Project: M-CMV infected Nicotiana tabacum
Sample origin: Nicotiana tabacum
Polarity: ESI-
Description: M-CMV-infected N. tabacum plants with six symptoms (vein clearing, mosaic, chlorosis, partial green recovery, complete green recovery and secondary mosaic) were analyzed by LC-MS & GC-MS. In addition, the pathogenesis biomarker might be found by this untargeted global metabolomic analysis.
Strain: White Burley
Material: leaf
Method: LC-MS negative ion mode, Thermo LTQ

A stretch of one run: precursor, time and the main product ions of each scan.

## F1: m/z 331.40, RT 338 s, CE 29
- 313.35 : 100
- 314.34 : 20
- 331.38 : 26

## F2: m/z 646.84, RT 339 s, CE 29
- 237.21 : 6
- 263.27 : 22
- 347.38 : 11
- 364.32 : 40
- 365.41 : 62
- 366.41 : 13
- 389.65 : 6
- 390.56 : 100
- 391.47 : 31
- 406.50 : 19
- 407.50 : 7
- 598.74 : 14
- 599.74 : 5
- 613.89 : 6
- 614.83 : 29
- 615.93 : 32
- 616.80 : 72
- 617.77 : 30
- 627.78 : 89
- 628.75 : 47
- 629.77 : 21

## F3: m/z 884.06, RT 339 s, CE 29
- 721.49 : 14
- 722.65 : 10
- 747.52 : 14
- 748.60 : 14
- 805.89 : 12
- 806.56 : 100
- 807.48 : 48
- 808.52 : 10

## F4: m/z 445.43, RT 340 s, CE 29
- 190.86 : 12
- 295.39 : 6
- 313.31 : 100
- 314.31 : 21
- 331.38 : 20
- 332.29 : 4
- 415.35 : 41
- 416.39 : 14
- 427.47 : 14
- 428.44 : 4

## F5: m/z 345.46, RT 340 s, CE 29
- 313.31 : 100
- 314.30 : 24
- 331.35 : 30
- 332.35 : 8

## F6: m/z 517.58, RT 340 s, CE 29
- 341.39 : 4
- 385.40 : 73
- 386.35 : 18
- 427.36 : 100
- 428.50 : 33
- 487.49 : 4
- 517.39 : 8

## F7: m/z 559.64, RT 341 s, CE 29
- 427.51 : 100
- 428.46 : 31

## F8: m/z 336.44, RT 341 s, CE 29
- 195.97 : 5
- 207.34 : 5
- 211.26 : 5
- 264.11 : 11
- 276.53 : 5
- 277.38 : 10
- 280.19 : 5
- 291.06 : 8
- 293.12 : 11
- 301.16 : 5
- 304.21 : 5
- 305.13 : 10
- 315.43 : 20
- 316.35 : 7
- 317.34 : 100
- 318.30 : 56
- 319.28 : 68
- 320.43 : 22
- 333.42 : 8

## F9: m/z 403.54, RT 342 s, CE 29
- 148.87 : 11
- 313.36 : 77
- 314.36 : 17
- 331.32 : 17
- 387.43 : 100
- 388.37 : 30

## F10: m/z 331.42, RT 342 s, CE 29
- 313.29 : 100
- 314.26 : 24
- 331.23 : 28

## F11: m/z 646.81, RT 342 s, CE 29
- 237.26 : 6
- 263.09 : 23
- 347.39 : 13
- 364.49 : 37
- 365.48 : 57
- 366.45 : 14
- 390.44 : 100
- 391.42 : 31
- 406.44 : 20
- 407.45 : 4
- 598.76 : 13
- 599.75 : 5
- 613.85 : 7
- 614.72 : 29
- 615.71 : 22
- 616.77 : 74
- 617.84 : 30
- 627.60 : 77
- 628.66 : 49
- 629.71 : 18

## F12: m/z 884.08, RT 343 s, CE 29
- 721.61 : 14
- 722.64 : 13
- 723.53 : 4
- 747.53 : 25
- 748.53 : 14
- 749.65 : 6
- 805.91 : 17
- 806.52 : 100
- 807.68 : 59
- 808.87 : 7

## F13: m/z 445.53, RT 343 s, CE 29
- 190.91 : 13
- 295.24 : 5
- 313.19 : 100
- 314.23 : 20
- 331.30 : 19
- 332.29 : 4
- 415.46 : 37
- 416.42 : 13
- 427.43 : 14
- 428.50 : 5

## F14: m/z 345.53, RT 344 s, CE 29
- 313.26 : 100
- 314.28 : 24
- 331.32 : 29
- 332.30 : 8

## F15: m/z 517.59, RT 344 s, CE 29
- 341.40 : 4
- 385.33 : 66
- 386.43 : 19
- 427.45 : 100
- 428.37 : 32
- 487.41 : 4
- 517.52 : 5

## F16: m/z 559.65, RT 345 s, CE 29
- 427.35 : 100
- 428.39 : 31

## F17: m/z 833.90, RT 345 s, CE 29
- 553.40 : 5
- 554.53 : 6
- 699.78 : 43
- 700.81 : 100
- 701.80 : 44
- 702.73 : 11
- 711.59 : 5
- 712.64 : 4
- 741.75 : 31
- 742.72 : 91
- 743.71 : 39
- 744.78 : 13
- 770.63 : 5

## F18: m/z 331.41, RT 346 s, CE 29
- 313.35 : 100
- 314.36 : 21
- 331.38 : 26

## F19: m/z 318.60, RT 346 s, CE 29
- 274.23 : 5
- 285.22 : 19
- 286.35 : 6
- 289.26 : 5
- 297.58 : 13
- 298.49 : 100
- 299.46 : 14
- 301.22 : 5
- 303.30 : 17
- 318.48 : 61

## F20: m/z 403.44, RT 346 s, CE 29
- 148.93 : 11
- 313.31 : 74
- 314.35 : 15
- 331.40 : 15
- 387.37 : 100
- 388.40 : 28

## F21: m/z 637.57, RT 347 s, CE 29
- 316.85 : 6
- 317.49 : 80
- 318.44 : 81
- 353.39 : 4
- 505.46 : 100
- 506.48 : 32
- 605.69 : 5

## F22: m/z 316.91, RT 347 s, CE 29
- 285.22 : 8
- 296.69 : 13
- 297.65 : 100
- 298.58 : 17
- 316.56 : 20

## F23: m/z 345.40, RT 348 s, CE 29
- 313.22 : 100
- 314.24 : 23
- 331.31 : 30
- 332.29 : 8

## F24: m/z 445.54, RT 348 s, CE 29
- 190.99 : 13
- 295.31 : 5
- 313.38 : 100
- 314.34 : 18
- 331.29 : 18
- 415.40 : 37
- 416.52 : 13
- 427.36 : 15
- 428.48 : 5

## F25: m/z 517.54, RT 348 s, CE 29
- 341.38 : 4
- 385.37 : 68
- 386.45 : 19
- 427.42 : 100
- 428.53 : 35
- 487.35 : 4
- 517.55 : 5

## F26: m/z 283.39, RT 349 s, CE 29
- 239.17 : 8
- 264.32 : 17
- 265.19 : 97
- 266.23 : 15
- 283.26 : 100

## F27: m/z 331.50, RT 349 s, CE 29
- 313.28 : 100
- 314.32 : 23
- 331.37 : 27

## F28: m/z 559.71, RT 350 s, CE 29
- 427.40 : 100
- 428.42 : 29

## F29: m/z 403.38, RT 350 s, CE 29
- 148.82 : 11
- 313.22 : 80
- 314.26 : 17
- 331.33 : 17
- 387.30 : 100
- 388.34 : 32

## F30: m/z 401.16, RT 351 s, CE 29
- 148.79 : 9
- 247.02 : 9
- 266.50 : 17
- 267.36 : 8
- 268.88 : 9
- 280.26 : 13
- 283.56 : 25
- 293.29 : 9
- 311.21 : 100
- 312.30 : 16
- 339.27 : 9
- 356.59 : 22
- 357.33 : 23
- 368.47 : 9
- 369.42 : 22
- 370.72 : 15
- 383.59 : 35
- 384.22 : 13
- 385.45 : 18
- 386.57 : 9
- 387.45 : 17
- 401.39 : 25
